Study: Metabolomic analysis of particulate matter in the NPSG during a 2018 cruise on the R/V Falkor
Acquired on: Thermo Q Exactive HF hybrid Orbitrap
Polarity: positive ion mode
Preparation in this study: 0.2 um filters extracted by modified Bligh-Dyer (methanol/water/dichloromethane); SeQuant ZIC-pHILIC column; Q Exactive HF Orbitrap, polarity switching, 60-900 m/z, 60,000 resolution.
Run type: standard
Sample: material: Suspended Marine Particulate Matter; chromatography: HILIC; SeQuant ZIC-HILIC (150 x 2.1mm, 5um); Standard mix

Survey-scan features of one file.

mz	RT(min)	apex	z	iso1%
207.105	7.42	4.7e5	1	15
100.025	7.52	9.3e5	-	-
121.032	7.57	5.6e7	1	4
146.118	7.57	2.5e7	1	7
118.087	7.57	9.0e5	-	-
122.032	7.57	4.2e5	-	-
87.045	7.61	2.1e6	1	7
122.043	7.63	2.7e5	-	-
131.118	7.63	2.1e5	-	-
160.097	7.64	1.1e8	1	7
93.045	7.64	1.4e6	1	7
140.047	7.64	5.9e5	-	-
161.094	7.64	4.6e5	-	-
389.031	7.64	4.0e5	-	-
139.050	7.65	8.4e7	1	7
95.061	7.65	6.6e5	-	-
94.546	7.65	3.2e5	-	-
160.621	7.65	1.4e5	-	-
159.575	7.65	1.4e5	-	-
145.986	7.65	1.3e5	-	-
121.040	7.67	3.7e6	-	-
122.081	7.68	4.0e5	-	-
72.081	7.71	2.4e5	-	-
192.138	7.74	1.5e6	-	-
144.102	7.84	1.4e5	-	-
148.097	7.91	3.5e6	1	7
130.086	7.93	4.5e5	-	-
84.081	7.93	1.3e5	-	-
104.107	7.97	4.1e5	-	-
146.081	8.02	2.6e5	-	-
104.071	8.07	1.2e6	-	-
306.081	8.08	1.3e5	-	-
140.038	8.10	4.4e6	1	4
284.099	8.10	3.9e6	1	10
212.095	8.10	3.5e6	-	-
94.546	8.10	3.9e5	-	-
244.060	8.10	2.6e5	-	-
152.057	8.11	3.7e6	1	5
194.085	8.11	1.9e5	-	-
203.033	8.11	1.4e5	-	-
388.121	8.14	2.1e5	1	29
261.039	8.22	1.7e5	-	-
308.134	8.31	2.3e5	-	-
280.176	8.34	2.5e5	-	-
85.029	8.35	1.1e6	-	-
206.102	8.35	8.8e5	1	8
189.076	8.35	3.0e5	-	-
105.055	8.35	2.2e5	-	-
252.144	8.35	2.1e5	-	-
296.170	8.35	1.9e5	-	-
122.082	8.35	1.3e5	-	-
118.087	8.40	1.0e6	-	-
94.546	8.40	3.9e5	-	-
104.071	8.50	1.1e6	-	-
95.044	8.50	5.4e5	-	-
142.955	8.52	1.9e5	-	-
68.050	8.53	3.3e5	-	-
451.115	8.53	1.5e5	-	-
97.076	8.55	4.6e6	1	6
213.112	8.55	1.3e5	-	-
143.081	8.56	3.4e8	1	7
94.046	8.56	3.4e6	-	-
144.079	8.56	2.6e6	1	8
165.067	8.56	1.3e6	-	-
142.640	8.56	4.5e5	-	-
143.524	8.56	4.1e5	-	-
101.071	8.56	3.3e5	-	-
98.084	8.56	1.8e5	-	-
238.988	8.56	1.5e5	-	-
167.068	8.56	1.4e5	-	-
134.109	8.58	1.3e5	-	-
247.104	8.58	1.2e5	-	-
133.099	8.59	2.1e5	-	-
61.040	8.61	6.9e5	-	-
207.069	8.61	1.4e5	-	-
132.102	8.62	6.6e7	1	6
131.070	8.65	2.0e6	1	7
193.089	8.67	7.3e6	1	9
101.026	8.67	1.6e5	-	-
104.071	8.74	1.2e6	-	-
425.176	8.75	8.0e5	1	21
94.546	8.77	4.0e5	-	-
92.037	8.79	9.0e5	-	-
63.064	8.79	2.1e5	-	-
232.118	8.80	2.0e6	1	11
113.060	8.80	2.8e5	-	-
162.112	8.83	5.8e6	1	7
63.027	8.86	2.8e5	-	-
135.047	8.88	6.8e7	1	6
136.047	8.88	5.0e5	-	-
94.546	8.89	3.8e5	-	-
272.134	8.95	1.2e6	1	9
255.107	8.95	3.6e5	-	-
277.089	8.95	3.0e5	-	-
93.055	8.95	1.9e5	-	-
277.077	8.95	1.6e5	-	-
144.102	9.00	8.0e5	1	10
129.102	9.01	2.2e5	-	-
72.081	9.06	2.3e5	-	-
94.546	9.09	4.1e5	-	-
164.067	9.13	1.4e7	1	3
165.067	9.13	1.5e6	-	-
262.128	9.15	8.0e7	1	12
218.139	9.15	2.1e5	-	-
194.118	9.16	2.4e5	-	-
193.142	9.16	2.2e5	-	-
106.087	9.18	1.6e5	-	-
101.026	9.21	2.6e5	-	-
167.047	9.22	1.4e5	-	-
786.165	9.25	8.0e5	1	29
213.099	9.25	3.0e5	-	-
238.128	9.25	2.7e5	-	-
404.571	9.25	2.2e5	2	50
87.045	9.28	1.3e6	1	5
206.102	9.28	8.7e5	1	8
85.029	9.28	5.5e5	-	-
189.076	9.28	3.5e5	-	-
105.055	9.28	3.1e5	-	-
117.055	9.28	1.9e5	-	-
266.160	9.28	1.6e5	-	-
134.081	9.30	3.3e5	-	-
282.155	9.30	1.2e5	-	-
62.061	9.31	6.1e6	-	-
457.112	9.36	7.1e5	-	-
211.093	9.36	1.5e5	-	-
458.115	9.40	1.4e5	-	-
90.055	9.42	7.2e6	1	3
97.065	9.42	6.8e5	-	-
194.077	9.42	1.7e5	-	-
340.035	9.43	3.7e5	-	-
306.118	9.61	1.4e5	-	-
346.055	9.68	2.0e6	1	10
143.082	9.68	6.3e5	-	-
135.047	9.68	2.1e5	-	-
450.077	9.69	1.2e5	-	-
222.097	9.74	3.0e6	1	8
87.045	9.74	2.6e6	1	4
119.034	9.74	1.8e6	1	5
101.024	9.74	1.2e6	1	5
227.053	9.74	3.5e5	-	-
105.055	9.74	1.7e5	-	-
241.129	9.75	5.4e6	1	11
205.071	9.75	1.8e6	1	9
268.067	9.75	5.5e5	1	19
121.069	9.75	4.9e5	-	-
250.129	9.75	2.3e5	-	-
166.071	9.75	1.5e5	-	-
304.125	9.75	1.2e5	-	-
212.103	9.77	1.3e5	-	-
179.074	9.98	7.3e6	1	8
117.055	9.99	7.5e5	1	7
220.064	10.07	1.3e6	1	9
115.087	10.11	1.4e5	-	-
239.021	10.14	7.5e5	-	-
159.076	10.16	1.1e7	1	7
113.071	10.16	1.4e5	-	-
165.051	10.26	2.4e5	-	-
126.022	10.28	1.6e6	1	3
189.018	10.28	1.5e5	-	-
667.135	10.28	1.5e5	-	-
230.044	10.29	2.7e5	1	16
666.132	10.32	5.1e5	-	-
110.027	10.43	3.1e5	-	-
127.076	10.48	1.8e5	-	-
271.008	10.51	1.2e5	-	-
160.013	10.52	1.9e5	-	-
124.038	10.73	2.5e5	-	-
227.018	10.73	2.5e5	-	-
142.054	10.73	2.4e5	-	-
269.011	10.75	4.0e5	-	-
314.002	10.75	2.1e5	-	-
90.056	10.78	2.8e6	1	4
180.044	10.81	1.8e5	-	-
123.040	10.82	4.0e7	1	13
183.029	10.82	1.1e6	-	-
396.970	10.88	1.2e5	-	-
197.008	10.90	7.0e5	-	-
114.559	10.90	1.8e5	-	-
181.031	10.94	4.1e6	-	-
201.039	10.94	1.7e5	-	-
143.048	10.96	9.6e5	-	-
142.052	10.96	8.1e5	-	-
199.042	10.96	5.5e5	-	-
240.022	10.96	2.8e5	-	-
140.004	11.03	8.5e5	-	-
125.045	11.03	3.4e5	-	-
241.019	11.03	3.0e5	-	-
314.997	11.03	1.9e5	1	19
230.102	11.03	1.8e5	-	-
148.060	11.05	1.5e6	1	6
88.040	11.05	1.5e5	-	-
182.045	11.05	1.3e5	-	-
270.012	11.06	1.3e5	-	-
104.071	11.11	5.3e5	-	-
227.114	11.13	2.6e6	1	9
124.044	11.13	1.7e6	-	-
664.117	11.13	7.9e5	1	31
126.041	11.13	2.8e5	-	-
127.076	11.13	1.5e5	-	-
348.070	11.14	9.8e5	1	11
123.055	11.14	4.7e5	1	8
332.562	11.14	4.4e5	2	26
104.107	11.23	8.5e6	1	5
203.033	11.23	1.3e5	-	-
140.038	11.25	1.1e6	-	-
154.017	11.29	2.7e5	-	-
217.013	11.29	1.4e5	-	-
141.005	11.37	2.0e5	-	-
83.015	11.40	5.4e5	-	-
141.051	11.46	6.2e6	-	-
231.983	11.47	2.1e5	-	-
82.014	11.49	4.2e6	-	-
84.012	11.49	7.3e5	-	-
158.015	11.49	6.7e5	-	-
142.002	11.49	2.3e5	-	-
127.075	11.49	1.3e5	-	-
225.021	11.56	8.5e5	1	27
198.040	11.56	3.9e5	-	-
72.081	11.56	2.4e5	-	-
168.044	11.56	1.7e5	-	-
166.046	11.58	1.1e6	-	-
360.150	11.58	1.0e6	1	14
313.000	11.58	6.7e5	-	-
406.119	11.59	1.4e5	1	28
73.532	11.62	1.7e5	-	-
155.982	11.82	6.9e5	-	-
127.075	11.84	1.5e5	-	-
560.079	11.93	2.9e5	-	-
223.056	12.03	2.5e6	1	12
104.071	12.03	5.1e5	-	-
222.022	12.03	2.3e5	-	-
307.026	12.03	2.1e5	1	28
239.034	12.03	1.7e5	-	-
263.036	12.05	7.0e5	1	27
200.040	12.05	6.0e5	-	-
177.051	12.05	5.8e5	1	11
198.007	12.05	3.0e5	-	-
173.021	12.05	1.9e5	-	-
300.056	12.05	1.9e5	-	-
279.014	12.05	1.8e5	-	-
246.072	12.05	1.3e5	-	-
182.031	12.06	1.4e6	-	-
205.046	12.06	4.9e5	-	-
184.028	12.06	1.9e5	-	-
322.026	12.06	1.5e5	-	-
259.030	12.06	1.4e5	-	-
98.985	12.09	2.7e5	-	-
170.012	12.11	4.6e5	-	-
124.006	12.11	1.8e5	-	-
608.089	12.15	5.3e5	-	-
61.040	12.21	5.0e5	-	-
309.041	12.21	1.9e5	-	-
630.058	12.21	1.4e5	1	35
127.075	12.32	1.3e5	-	-
102.034	12.36	1.9e5	-	-
94.546	12.38	3.7e5	-	-
367.094	12.46	2.4e5	-	-
97.992	12.52	2.6e6	-	-
87.045	12.55	1.3e5	-	-
72.081	12.62	2.2e5	-	-
127.075	12.68	1.2e5	-	-
223.075	12.70	5.7e5	1	8
324.129	12.76	6.3e5	1	12
205.071	12.76	3.9e5	1	10
85.029	12.76	3.5e5	-	-
307.102	12.76	2.0e5	-	-
103.039	12.80	2.1e5	-	-
157.170	12.83	1.9e5	-	-
116.002	12.85	1.9e5	-	-
127.075	12.85	1.3e5	-	-
231.983	13.08	1.9e5	-	-
139.018	13.09	2.4e6	-	-
422.036	13.11	1.4e5	-	-
405.009	13.12	3.2e5	-	-
584.089	13.14	5.1e5	1	17
589.031	13.14	2.0e5	1	28
94.546	13.23	3.4e5	-	-
127.075	13.26	1.3e5	-	-
294.981	13.35	1.4e5	-	-
292.984	13.40	2.6e5	1	16
127.075	13.40	1.3e5	-	-
364.065	13.41	3.3e5	-	-
122.007	13.50	4.4e5	-	-
94.546	13.68	3.5e5	-	-
76.076	13.79	3.1e5	-	-
127.075	13.85	1.4e5	-	-
123.055	13.87	1.8e5	-	-
244.024	13.97	2.1e5	-	-
691.102	13.99	7.3e5	1	28
202.997	13.99	2.8e5	1	14
127.075	13.99	1.2e5	-	-
613.159	14.15	1.5e5	-	-
94.546	14.35	3.2e5	-	-
195.025	14.35	1.3e5	-	-
127.076	14.53	1.4e5	-	-
87.092	14.67	3.1e5	-	-
98.072	14.67	1.6e5	-	-
94.546	14.79	3.2e5	-	-
84.081	14.84	2.3e5	-	-
189.160	14.88	1.8e7	1	9
130.086	14.88	5.6e5	1	7
190.157	14.88	1.2e5	-	-
94.546	15.74	3.2e5	-	-
123.055	15.90	1.5e5	-	-
127.076	16.27	1.2e5	-	-
94.547	16.39	2.7e5	-	-
159.016	16.45	1.7e5	-	-
127.076	16.73	1.3e5	-	-
94.546	16.88	2.7e5	-	-
139.123	17.14	2.2e5	-	-
123.055	17.83	1.3e5	-	-
94.546	17.89	3.1e5	-	-
94.546	18.61	2.5e5	-	-
61.040	18.73	7.8e5	-	-
95.050	18.76	1.2e5	-	-
100.025	19.11	3.7e6	-	-
118.087	19.11	1.0e6	-	-
102.022	19.11	6.0e5	-	-
280.263	19.11	1.9e5	-	-
121.966	19.11	1.6e5	-	-
336.326	19.11	1.4e5	-	-
116.989	19.19	1.5e5	-	-
134.999	19.19	1.2e5	-	-
95.050	19.30	1.3e5	-	-
94.546	19.40	2.5e5	-	-
85.077	19.68	1.6e5	-	-
94.546	19.77	2.7e5	-	-
62.982	19.94	2.3e5	-	-
96.958	19.97	1.5e5	-	-
123.007	19.99	2.0e5	-	-
236.953	19.99	1.7e5	-	-
122.007	20.05	1.3e6	-	-
120.973	20.05	3.6e5	-	-
186.944	20.05	2.9e5	-	-
124.004	20.05	2.0e5	-	-
244.935	20.05	1.4e5	-	-
128.954	20.06	3.9e5	-	-
80.980	20.11	1.3e5	-	-
94.546	20.14	2.4e5	-	-
123.055	20.16	1.2e5	-	-
95.050	20.17	1.2e5	-	-
74.097	20.39	3.8e6	-	-
94.546	20.54	2.4e5	-	-
75.100	20.56	1.9e5	-	-
95.050	20.67	1.2e5	-	-
143.030	20.71	2.3e5	-	-
85.077	20.91	1.3e5	-	-
94.547	20.96	1.7e5	-	-
118.123	21.10	4.2e5	-	-
237.987	21.16	3.2e5	-	-
238.988	21.16	1.3e5	-	-
94.546	21.26	2.7e5	-	-
118.035	21.49	4.2e5	-	-
101.026	21.51	4.8e5	-	-
85.077	21.52	2.6e7	-	-
151.098	21.52	2.6e6	-	-
82.538	21.52	1.6e6	-	-
140.004	21.52	6.1e5	-	-
83.536	21.52	2.5e5	-	-
116.989	21.52	2.2e5	-	-
190.108	21.52	1.9e5	-	-
83.038	21.52	1.8e5	-	-
87.092	21.54	2.9e7	1	5
103.087	21.54	1.8e7	-	-
111.092	21.54	1.5e7	1	6
126.103	21.54	1.1e7	-	-
70.066	21.54	4.0e6	-	-
113.108	21.54	2.3e6	-	-
99.092	21.54	1.7e6	-	-
113.964	21.54	1.5e6	-	-
167.129	21.54	1.4e6	-	-
101.108	21.54	1.1e6	-	-
169.145	21.54	1.1e6	-	-
152.118	21.54	1.0e6	-	-
140.118	21.54	9.9e5	-	-
154.134	21.54	7.7e5	-	-
130.967	21.54	7.3e5	-	-
171.124	21.54	6.8e5	-	-
141.113	21.54	4.7e5	-	-
142.134	21.54	4.7e5	-	-
135.077	21.54	4.6e5	-	-
130.134	21.54	4.5e5	-	-
173.140	21.54	3.8e5	-	-
179.129	21.54	3.4e5	-	-
114.956	21.54	3.4e5	-	-
181.145	21.54	2.9e5	-	-
177.113	21.54	2.6e5	-	-
206.140	21.54	2.5e5	-	-
208.156	21.54	2.4e5	-	-
191.129	21.54	2.2e5	-	-
90.526	21.54	1.7e5	-	-
